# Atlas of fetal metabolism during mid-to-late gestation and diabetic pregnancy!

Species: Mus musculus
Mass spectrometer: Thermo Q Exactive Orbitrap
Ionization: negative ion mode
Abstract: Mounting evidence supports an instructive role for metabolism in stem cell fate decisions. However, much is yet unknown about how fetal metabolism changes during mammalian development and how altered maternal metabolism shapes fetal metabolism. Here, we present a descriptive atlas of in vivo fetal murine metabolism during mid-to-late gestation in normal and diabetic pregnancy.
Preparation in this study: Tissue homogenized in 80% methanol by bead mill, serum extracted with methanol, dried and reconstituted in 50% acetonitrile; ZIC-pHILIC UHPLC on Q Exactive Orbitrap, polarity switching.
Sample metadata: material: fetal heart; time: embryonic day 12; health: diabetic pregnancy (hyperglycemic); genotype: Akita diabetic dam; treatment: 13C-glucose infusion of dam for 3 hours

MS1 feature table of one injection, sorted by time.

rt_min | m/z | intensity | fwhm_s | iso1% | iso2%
5.33 | 413.0452 | 6.7e4 | 23 | - | -
5.33 | 261.0113 | 5.1e4 | 32 | - | -
5.33 | 191.0256 | 3.8e4 | 39 | - | -
5.33 | 191.0018 | 3.2e4 | 29 | - | -
5.33 | 191.0300 | 3.1e4 | 29 | - | -
5.33 | 621.2109 | 2.8e4 | 26 | - | -
5.33 | 254.9943 | 2.2e4 | 26 | - | -
5.33 | 217.0148 | 2.1e4 | 26 | - | -
5.33 | 129.0217 | 2.1e4 | 29 | - | -
5.33 | 399.0499 | 2.1e4 | 13 | - | -
5.33 | 129.0089 | 1.8e4 | 13 | - | -
5.33 | 261.0719 | 1.5e4 | 29 | - | -
5.33 | 145.1219 | 1.4e4 | 123 | - | -
5.33 | 315.0017 | 1.3e4 | 13 | - | -
5.33 | 239.0166 | 1.3e4 | 13 | - | -
5.33 | 184.9434 | 1.2e4 | 19 | - | -
5.33 | 453.0984 | 1.1e4 | 13 | - | -
5.38 | 99.0071 | 1.1e5 | 35 | - | -
5.38 | 402.1061 | 6.6e4 | 29 | - | -
5.38 | 199.0082 | 5.7e4 | 26 | - | -
5.38 | 198.9621 | 4.2e4 | 32 | - | -
5.38 | 405.0271 | 3.6e4 | 16 | - | -
5.38 | 275.0013 | 2.9e4 | 29 | - | -
5.38 | 576.1612 | 2.5e4 | 19 | - | -
5.38 | 184.9343 | 2.2e4 | 52 | - | -
5.38 | 261.0050 | 1.8e4 | 29 | - | -
5.38 | 275.9962 | 1.7e4 | 13 | - | -
5.38 | 435.0268 | 1.6e4 | 16 | - | -
5.38 | 363.1051 | 1.5e4 | 13 | - | -
5.38 | 643.1925 | 1.3e4 | 16 | - | -
5.38 | 226.9529 | 1.3e4 | 168 | - | -
5.38 | 125.0592 | 1.3e4 | 68 | - | -
5.38 | 241.0709 | 1.1e4 | 81 | - | -
5.38 | 125.0230 | 1.1e4 | 45 | - | -
5.43 | 171.0649 | 1.9e5 | 36 | 9 | -
5.43 | 242.0772 | 1.1e5 | 29 | 13 | -
5.43 | 191.0480 | 9.4e4 | 19 | - | -
5.43 | 213.0005 | 7.6e4 | 32 | - | -
5.43 | 191.0897 | 5.8e4 | 16 | - | -
5.43 | 129.0338 | 5.4e4 | 26 | - | -
5.43 | 372.9695 | 3.9e4 | 39 | - | -
5.43 | 191.0070 | 3.0e4 | 32 | - | -
5.43 | 326.9827 | 2.9e4 | 29 | - | -
5.43 | 93.0436 | 2.8e4 | 22 | - | -
5.43 | 414.1238 | 2.7e4 | 26 | - | -
5.43 | 166.0312 | 2.5e4 | 55 | - | -
5.43 | 393.1159 | 2.0e4 | 16 | - | -
5.43 | 335.0942 | 1.9e4 | 26 | - | -
5.43 | 191.0326 | 1.9e4 | 29 | - | -
5.43 | 412.1081 | 1.8e4 | 26 | - | -
5.43 | 221.0807 | 1.6e4 | 26 | - | -
5.43 | 410.0618 | 1.6e4 | 26 | - | -
5.43 | 363.0728 | 1.4e4 | 13 | - | -
5.43 | 454.0876 | 1.3e4 | 23 | - | -
5.43 | 433.1923 | 1.3e4 | 16 | - | -
5.43 | 144.1096 | 9.9e3 | 23 | - | -
5.48 | 173.0553 | 8.4e4 | 32 | - | -
5.48 | 190.9880 | 7.0e4 | 42 | - | -
5.48 | 443.1057 | 6.6e4 | 19 | - | -
5.48 | 146.0807 | 6.6e4 | 32 | - | -
5.48 | 129.0010 | 4.0e4 | 42 | - | -
5.48 | 280.0677 | 3.1e4 | 26 | - | -
5.48 | 279.0977 | 2.3e4 | 32 | - | -
5.48 | 126.0018 | 2.0e4 | 23 | - | -
5.48 | 182.9427 | 1.7e4 | 97 | - | -
5.48 | 148.0318 | 1.4e4 | 42 | - | -
5.48 | 155.0699 | 1.3e4 | 107 | - | -
5.48 | 231.0798 | 1.2e4 | 13 | - | -
5.48 | 74.9923 | 1.2e4 | 75 | - | -
5.48 | 125.8988 | 1.1e4 | 32 | - | -
5.48 | 285.2698 | 9.9e3 | 35 | - | -
5.54 | 183.0296 | 6.2e4 | 19 | - | -
5.54 | 293.9963 | 4.5e4 | 45 | - | -
5.54 | 435.0876 | 4.5e4 | 26 | - | -
5.54 | 152.9942 | 4.3e4 | 26 | - | -
5.54 | 215.0462 | 4.2e4 | 55 | - | -
5.54 | 155.0103 | 3.9e4 | 23 | - | -
5.54 | 129.0573 | 3.2e4 | 19 | - | -
5.54 | 252.9931 | 2.2e4 | 29 | - | -
5.54 | 208.0270 | 2.1e4 | 23 | - | -
5.54 | 587.2038 | 1.6e4 | 20 | - | -
5.54 | 216.0979 | 1.3e4 | 20 | - | -
5.54 | 141.0541 | 9.8e3 | 33 | - | -
5.54 | 109.0045 | 9.5e3 | 16 | - | -
5.59 | 151.0246 | 9.5e4 | 33 | - | -
5.59 | 230.0093 | 6.3e4 | 29 | - | -
5.59 | 398.0988 | 5.0e4 | 23 | - | -
5.59 | 241.0496 | 4.9e4 | 36 | - | -
5.59 | 175.0712 | 3.7e4 | 55 | - | -
5.59 | 185.0556 | 3.7e4 | 29 | - | -
5.59 | 111.0072 | 2.7e4 | 55 | - | -
5.59 | 239.5657 | 2.6e4 | 23 | - | -
5.59 | 433.1213 | 2.4e4 | 29 | - | -
5.59 | 116.0575 | 2.1e4 | 36 | - | -
5.59 | 265.0434 | 2.0e4 | 30 | - | -
5.59 | 356.0909 | 1.8e4 | 20 | - | -
5.59 | 144.9659 | 1.1e4 | 58 | - | -
5.65 | 128.0702 | 6.0e4 | 30 | - | -
5.65 | 182.9922 | 5.3e4 | 19 | - | -
5.65 | 272.0179 | 3.4e4 | 42 | - | -
5.65 | 312.0102 | 3.2e4 | 33 | - | -
5.65 | 182.9302 | 2.8e4 | 91 | - | -
5.65 | 374.1014 | 2.7e4 | 29 | - | -
5.65 | 140.9766 | 2.5e4 | 64 | - | -
5.65 | 480.1384 | 2.1e4 | 23 | - | -
5.65 | 302.1347 | 1.9e4 | 26 | - | -
5.65 | 228.9308 | 1.8e4 | 26 | - | -
5.65 | 266.0100 | 1.6e4 | 61 | - | -
5.65 | 116.0783 | 1.2e4 | 29 | - | -
5.70 | 168.0764 | 9.2e4 | 26 | - | -
5.70 | 150.0406 | 8.4e4 | 29 | - | -
5.70 | 122.9660 | 8.3e4 | 55 | - | -
5.70 | 377.1406 | 6.0e4 | 75 | - | -
5.70 | 188.9379 | 4.3e4 | 39 | - | -
5.70 | 290.0283 | 4.3e4 | 39 | - | -
5.70 | 355.0967 | 3.3e4 | 46 | - | -
5.70 | 96.9759 | 2.9e4 | 216 | - | -
5.70 | 166.9559 | 2.8e4 | 62 | - | -
5.70 | 421.1669 | 2.4e4 | 65 | - | -
5.70 | 350.0392 | 2.4e4 | 29 | - | -
5.70 | 204.9119 | 2.3e4 | 30 | - | -
5.70 | 455.0959 | 2.2e4 | 19 | - | -
5.70 | 156.9417 | 2.1e4 | 55 | - | -
5.70 | 806.1295 | 1.8e4 | 16 | - | -
5.70 | 94.9914 | 1.7e4 | 91 | - | -
5.70 | 138.9399 | 1.7e4 | 48 | - | -
5.70 | 206.9487 | 1.6e4 | 33 | - | -
5.70 | 172.0227 | 1.5e4 | 23 | - | -
5.70 | 316.0437 | 1.5e4 | 26 | - | -
5.70 | 134.9596 | 1.4e4 | 39 | - | -
5.70 | 149.0593 | 1.2e4 | 36 | - | -
5.70 | 284.0992 | 1.2e4 | 13 | - | -
5.76 | 206.0455 | 1.8e5 | 75 | 7 | -
5.76 | 420.1432 | 1.7e5 | 36 | 22 | -
5.76 | 250.0357 | 1.5e5 | 81 | 8 | -
5.76 | 784.1475 | 1.1e5 | 26 | 35 | -
5.76 | 233.0768 | 8.8e4 | 26 | 11 | -
5.76 | 184.9666 | 5.4e4 | 104 | - | -
5.76 | 391.5699 | 5.0e4 | 26 | - | -
5.76 | 192.0866 | 4.8e4 | 26 | - | -
5.76 | 143.0447 | 4.4e4 | 26 | - | -
5.76 | 152.0007 | 3.9e4 | 29 | - | -
5.76 | 215.0550 | 3.4e4 | 141 | - | -
5.76 | 171.0762 | 3.2e4 | 74 | - | -
5.76 | 108.0279 | 1.7e4 | 13 | - | -
5.76 | 124.9700 | 9.4e3 | 26 | - | -
5.81 | 149.0440 | 1.8e5 | 33 | - | -
5.81 | 165.0754 | 1.5e5 | 26 | - | -
5.81 | 140.9848 | 1.0e5 | 78 | - | -
5.81 | 182.9547 | 7.8e4 | 190 | - | -
5.81 | 172.9566 | 6.8e4 | 36 | - | -
5.81 | 145.0603 | 4.0e4 | 29 | - | -
5.81 | 296.0725 | 3.5e4 | 26 | - | -
5.81 | 218.0294 | 3.0e4 | 29 | - | -
5.81 | 139.0055 | 2.9e4 | 58 | - | -
5.81 | 189.0029 | 2.8e4 | 23 | - | -
5.81 | 114.0498 | 1.9e4 | 20 | - | -
5.81 | 209.0892 | 1.8e4 | 26 | - | -
5.81 | 442.1250 | 1.8e4 | 33 | - | -
5.81 | 226.0380 | 1.6e4 | 13 | - | -
5.81 | 154.0242 | 1.6e4 | 33 | - | -
5.81 | 358.1066 | 1.5e4 | 26 | - | -
5.81 | 238.0939 | 1.5e4 | 23 | - | -
5.81 | 100.0210 | 1.4e4 | 42 | - | -
5.81 | 246.1086 | 1.3e4 | 13 | - | -
5.81 | 242.1136 | 1.2e4 | 20 | - | -
5.87 | 187.1074 | 8.6e4 | 23 | - | -
5.87 | 114.0406 | 5.0e4 | 13 | - | -
5.87 | 215.0913 | 4.5e4 | 39 | - | -
5.87 | 212.0221 | 4.2e4 | 23 | - | -
5.87 | 205.0814 | 3.3e4 | 33 | - | -
5.87 | 201.0866 | 3.1e4 | 26 | - | -
5.87 | 154.0471 | 2.6e4 | 33 | - | -
5.87 | 238.0297 | 2.4e4 | 16 | - | -
5.87 | 142.0130 | 2.2e4 | 29 | - | -
5.87 | 116.9270 | 2.2e4 | 39 | - | -
5.87 | 308.0564 | 2.1e4 | 52 | - | -
5.87 | 342.1330 | 2.0e4 | 23 | - | -
5.87 | 152.0199 | 1.7e4 | 20 | - | -
5.87 | 185.0266 | 1.7e4 | 26 | - | -
5.87 | 215.0328 | 1.6e4 | 20 | - | -
5.87 | 254.0331 | 1.4e4 | 13 | - | -
5.87 | 264.1078 | 1.4e4 | 16 | - | -
5.87 | 601.3366 | 1.3e4 | 16 | - | -
5.87 | 192.0499 | 1.3e4 | 13 | - | -
5.87 | 343.0622 | 1.3e4 | 13 | - | -
5.87 | 196.0273 | 1.1e4 | 16 | - | -
5.87 | 307.1654 | 9.6e3 | 42 | - | -
5.92 | 170.9955 | 1.6e5 | 39 | - | -
5.92 | 132.0287 | 1.2e5 | 42 | 10 | -
5.92 | 88.0389 | 8.5e4 | 26 | - | -
5.92 | 131.0447 | 7.7e4 | 26 | - | -
5.92 | 300.0384 | 5.9e4 | 39 | - | -
5.92 | 128.0087 | 5.7e4 | 26 | - | -
5.92 | 193.0495 | 3.6e4 | 36 | - | -
5.92 | 308.0117 | 3.3e4 | 16 | - | -
5.92 | 336.0592 | 2.9e4 | 23 | - | -
5.92 | 602.2398 | 2.6e4 | 16 | - | -
5.92 | 218.0212 | 2.3e4 | 16 | - | -
5.92 | 166.0460 | 2.2e4 | 42 | - | -
5.92 | 172.0453 | 2.0e4 | 20 | - | -
5.92 | 435.1166 | 2.0e4 | 13 | - | -
5.92 | 292.0463 | 1.8e4 | 16 | - | -
5.92 | 199.0598 | 1.7e4 | 65 | - | -
5.92 | 127.9974 | 1.4e4 | 26 | - | -
5.92 | 188.0229 | 1.4e4 | 20 | - | -
5.92 | 265.1471 | 1.0e4 | 23 | - | -
5.92 | 223.0713 | 1.0e4 | 13 | - | -
5.97 | 383.1212 | 1.3e5 | 16 | 21 | -
5.97 | 242.0399 | 9.1e4 | 23 | - | -
5.97 | 413.1349 | 9.0e4 | 20 | - | -
5.97 | 229.0471 | 7.5e4 | 23 | - | -
5.97 | 114.0678 | 5.7e4 | 23 | - | -
5.97 | 184.9666 | 5.2e4 | 67 | - | -
5.97 | 334.9903 | 3.7e4 | 16 | - | -
5.97 | 405.1028 | 3.7e4 | 13 | - | -
5.97 | 166.0165 | 3.5e4 | 29 | - | -
5.97 | 114.0587 | 3.4e4 | 26 | - | -
5.97 | 354.0308 | 3.2e4 | 13 | - | -
5.97 | 594.2081 | 3.1e4 | 13 | - | -
5.97 | 241.0932 | 2.7e4 | 20 | - | -
5.97 | 114.0579 | 2.5e4 | 26 | - | -
5.97 | 277.0854 | 2.3e4 | 20 | - | -
5.97 | 162.0393 | 2.3e4 | 52 | - | -
5.97 | 369.1092 | 2.0e4 | 16 | - | -
5.97 | 198.9531 | 1.6e4 | 68 | - | -
5.97 | 115.0512 | 1.6e4 | 29 | - | -
5.97 | 624.2225 | 1.4e4 | 13 | - | -
5.97 | 260.1282 | 1.4e4 | 45 | - | -
5.97 | 260.0121 | 1.3e4 | 13 | - | -
5.97 | 303.0985 | 1.3e4 | 16 | - | -
5.97 | 221.1810 | 9.4e3 | 36 | - | -
6.03 | 282.0835 | 7.1e4 | 29 | - | -
6.03 | 167.0117 | 5.7e4 | 22 | - | -
6.03 | 211.0382 | 4.9e4 | 26 | - | -
6.03 | 239.0026 | 4.1e4 | 51 | - | -
6.03 | 341.2181 | 2.3e4 | 19 | - | -
6.03 | 348.0859 | 2.2e4 | 22 | - | -
6.03 | 258.1815 | 2.1e4 | 52 | - | -
6.03 | 178.0531 | 2.0e4 | 23 | - | -
6.03 | 94.9912 | 1.7e4 | 16 | - | -
6.03 | 361.1494 | 1.1e4 | 39 | - | -
6.09 | 137.9851 | 1.3e5 | 19 | - | -
6.09 | 295.0831 | 9.1e4 | 29 | 26 | -
6.09 | 159.0648 | 7.2e4 | 35 | - | -
6.09 | 363.1525 | 6.2e4 | 16 | - | -
6.09 | 159.0761 | 5.0e4 | 19 | - | -
6.09 | 205.0703 | 3.1e4 | 22 | - | -
6.09 | 114.0420 | 3.1e4 | 19 | - | -
6.09 | 184.9515 | 2.6e4 | 100 | - | -
6.09 | 132.0651 | 2.6e4 | 32 | - | -
6.09 | 167.0524 | 2.3e4 | 64 | - | -
6.09 | 184.9681 | 1.7e4 | 22 | - | -
6.09 | 156.0765 | 1.6e4 | 16 | - | -
6.09 | 289.1395 | 1.3e4 | 19 | - | -
6.09 | 157.0603 | 1.3e4 | 19 | - | -
6.14 | 341.1704 | 1.6e5 | 19 | 19 | -
6.14 | 182.9376 | 6.7e4 | 19 | - | -
6.14 | 245.1132 | 6.6e4 | 45 | - | -
6.14 | 290.0674 | 5.5e4 | 22 | - | -
6.14 | 159.0396 | 4.0e4 | 19 | - | -
6.14 | 199.1075 | 3.9e4 | 22 | - | -
6.14 | 203.0914 | 3.6e4 | 22 | - | -
6.14 | 141.0654 | 3.3e4 | 22 | - | -
6.14 | 339.1909 | 3.3e4 | 16 | - | -
6.14 | 157.0131 | 3.3e4 | 16 | - | -
6.14 | 160.0598 | 2.8e4 | 19 | - | -
6.14 | 290.0871 | 2.7e4 | 29 | - | -
6.14 | 243.0264 | 2.5e4 | 22 | - | -
6.14 | 252.0650 | 2.5e4 | 22 | - | -
6.14 | 294.0869 | 2.5e4 | 22 | - | -
6.14 | 552.2574 | 2.4e4 | 13 | - | -
6.14 | 160.0234 | 2.3e4 | 58 | - | -
6.14 | 325.1428 | 2.3e4 | 29 | - | -
6.14 | 524.2572 | 2.0e4 | 12 | - | -
6.14 | 246.9606 | 1.8e4 | 203 | - | -
6.14 | 283.0663 | 1.1e4 | 22 | - | -
6.19 | 141.0153 | 1.6e5 | 22 | - | -
6.19 | 111.0184 | 1.4e5 | 26 | - | -
6.19 | 120.0651 | 5.9e4 | 22 | - | -
6.19 | 224.9980 | 4.6e4 | 22 | - | -
6.19 | 502.2752 | 3.2e4 | 12 | - | -
6.19 | 97.0257 | 2.6e4 | 22 | - | -
6.19 | 224.0552 | 2.1e4 | 25 | - | -
6.19 | 232.0928 | 1.8e4 | 42 | - | -
6.19 | 195.0499 | 1.8e4 | 45 | - | -
6.19 | 488.2631 | 1.7e4 | 13 | - | -
6.19 | 173.1170 | 1.6e4 | 22 | - | -
6.19 | 258.0739 | 1.5e4 | 25 | - | -
6.19 | 262.1437 | 1.4e4 | 42 | - | -
6.19 | 206.9876 | 1.4e4 | 16 | - | -
6.19 | 263.0763 | 1.3e4 | 29 | - | -
6.19 | 130.0131 | 1.3e4 | 13 | - | -
6.19 | 76.0106 | 1.3e4 | 22 | - | -
6.19 | 155.9924 | 1.3e4 | 35 | - | -
6.24 | 73.0280 | 1.8e5 | 29 | - | -
6.24 | 327.1583 | 1.6e5 | 22 | 12 | -
6.24 | 99.0436 | 1.5e5 | 25 | - | -
6.24 | 185.0053 | 1.1e5 | 22 | - | -
6.24 | 203.1025 | 1.0e5 | 22 | - | -
6.24 | 225.0368 | 9.7e4 | 19 | - | -
6.24 | 544.3067 | 8.0e4 | 16 | - | -
6.24 | 178.1072 | 4.6e4 | 22 | - | -
6.24 | 264.0888 | 3.6e4 | 19 | - | -
6.24 | 166.0300 | 2.7e4 | 61 | - | -
6.24 | 304.1005 | 2.3e4 | 22 | - | -
6.24 | 101.0121 | 2.1e4 | 19 | - | -
6.24 | 191.0548 | 2.1e4 | 22 | - | -
6.24 | 139.0361 | 2.1e4 | 22 | - | -
6.24 | 265.0297 | 1.7e4 | 13 | - | -
6.24 | 465.2047 | 1.7e4 | 13 | - | -
6.24 | 161.0553 | 1.6e4 | 25 | - | -
6.24 | 174.9910 | 1.5e4 | 13 | - | -
6.24 | 193.0705 | 1.4e4 | 19 | - | -
6.24 | 287.0975 | 1.2e4 | 12 | - | -
6.24 | 111.0436 | 1.1e4 | 25 | - | -
6.24 | 163.0015 | 1.1e4 | 13 | - | -
6.29 | 181.0275 | 1.6e5 | 39 | - | -
6.29 | 135.0471 | 1.5e5 | 22 | 10 | -
6.29 | 383.2022 | 1.0e5 | 16 | 16 | -
6.29 | 160.0964 | 8.9e4 | 22 | - | -
6.29 | 134.9864 | 8.2e4 | 22 | - | -
6.29 | 381.2227 | 5.7e4 | 19 | - | -
6.29 | 83.0123 | 5.0e4 | 25 | - | -
6.29 | 542.3273 | 4.9e4 | 16 | - | -
6.29 | 204.0866 | 4.4e4 | 25 | - | -
6.29 | 383.1128 | 4.1e4 | 19 | - | -
6.29 | 206.1020 | 3.5e4 | 25 | - | -
6.29 | 353.1553 | 3.5e4 | 13 | - | -
6.29 | 365.1914 | 2.4e4 | 16 | - | -
6.29 | 260.1493 | 2.4e4 | 13 | - | -
6.29 | 227.1024 | 2.4e4 | 97 | - | -
6.29 | 195.0736 | 2.3e4 | 13 | - | -
6.29 | 356.1188 | 2.2e4 | 22 | - | -
6.29 | 334.1973 | 2.1e4 | 13 | - | -
6.29 | 88.0025 | 2.1e4 | 120 | - | -
6.29 | 144.1016 | 1.9e4 | 22 | - | -
6.29 | 152.9944 | 1.4e4 | 13 | - | -
6.29 | 185.1171 | 1.2e4 | 110 | - | -
6.29 | 217.1071 | 1.0e4 | 16 | - | -
6.35 | 293.0481 | 1.8e5 | 16 | 11 | -
6.35 | 146.0232 | 1.0e5 | 29 | - | -
6.35 | 296.1339 | 1.0e5 | 22 | - | -
6.35 | 157.0101 | 5.0e4 | 16 | - | -
6.35 | 318.1023 | 4.3e4 | 16 | 35 | -
6.35 | 259.0425 | 4.3e4 | 16 | - | -
6.35 | 406.1468 | 4.1e4 | 16 | - | -
6.35 | 219.0109 | 2.3e4 | 13 | - | -
6.35 | 89.0412 | 1.9e4 | 165 | - | -
6.35 | 192.0865 | 1.7e4 | 19 | - | -
6.35 | 359.1755 | 1.5e4 | 13 | - | -
6.40 | 278.0555 | 1.5e5 | 16 | - | -
6.40 | 135.0695 | 1.2e5 | 16 | - | -
6.40 | 321.1122 | 1.2e5 | 19 | 26 | -
6.40 | 135.0326 | 1.1e5 | 29 | - | -
6.40 | 211.0001 | 8.3e4 | 26 | - | -
6.40 | 135.0353 | 6.7e4 | 26 | - | -
6.40 | 346.1166 | 6.1e4 | 23 | - | -
6.40 | 135.0175 | 5.7e4 | 26 | - | -
6.40 | 135.0389 | 5.3e4 | 19 | - | -
6.40 | 267.0243 | 3.6e4 | 13 | - | -
6.40 | 140.9177 | 3.2e4 | 16 | - | -
6.40 | 135.0199 | 3.2e4 | 29 | - | -
6.40 | 372.1139 | 2.5e4 | 19 | - | -
6.40 | 358.1255 | 1.7e4 | 29 | - | -
6.45 | 303.0572 | 1.1e5 | 16 | - | -
6.45 | 135.0708 | 9.8e4 | 26 | - | -
6.45 | 329.0981 | 6.3e4 | 20 | - | -
6.45 | 78.9174 | 5.5e4 | 32 | - | -
6.45 | 322.0815 | 4.9e4 | 20 | - | -
6.45 | 207.0284 | 4.2e4 | 32 | - | -
6.45 | 178.0706 | 3.7e4 | 26 | - | -
6.45 | 313.0222 | 3.3e4 | 13 | - | -
6.45 | 142.9158 | 3.2e4 | 23 | - | -
6.45 | 182.8987 | 2.9e4 | 26 | - | -
6.45 | 299.0610 | 2.6e4 | 13 | - | -
6.45 | 326.0880 | 2.1e4 | 16 | - | -
6.45 | 390.0962 | 1.3e4 | 19 | - | -
6.51 | 406.1274 | 1.6e5 | 23 | 17 | -
6.51 | 192.9871 | 1.1e5 | 16 | - | -
6.51 | 258.9816 | 7.2e4 | 19 | - | -
6.51 | 206.0083 | 6.6e4 | 57 | - | -
6.51 | 254.0323 | 6.4e4 | 16 | - | -
6.51 | 80.9153 | 6.2e4 | 32 | - | -
6.51 | 135.0064 | 6.0e4 | 26 | - | -
6.51 | 194.9841 | 3.9e4 | 16 | - | -
6.51 | 194.0941 | 3.5e4 | 13 | - | -
6.51 | 214.9546 | 3.1e4 | 13 | - | -
6.51 | 185.0749 | 3.0e4 | 23 | - | -
6.51 | 182.9284 | 2.9e4 | 32 | - | -
6.51 | 226.0379 | 2.8e4 | 20 | - | -
6.51 | 407.1610 | 2.8e4 | 13 | - | -
6.51 | 456.1294 | 2.8e4 | 20 | - | -
6.51 | 211.0824 | 2.5e4 | 26 | - | -
6.51 | 110.9742 | 2.4e4 | 19 | - | -
6.51 | 205.0365 | 2.1e4 | 13 | - | -
6.56 | 218.0418 | 1.8e5 | 42 | - | -
6.56 | 320.0912 | 1.4e5 | 23 | - | -
6.56 | 162.8376 | 1.2e5 | 16 | - | -
6.56 | 160.8405 | 1.0e5 | 16 | - | -
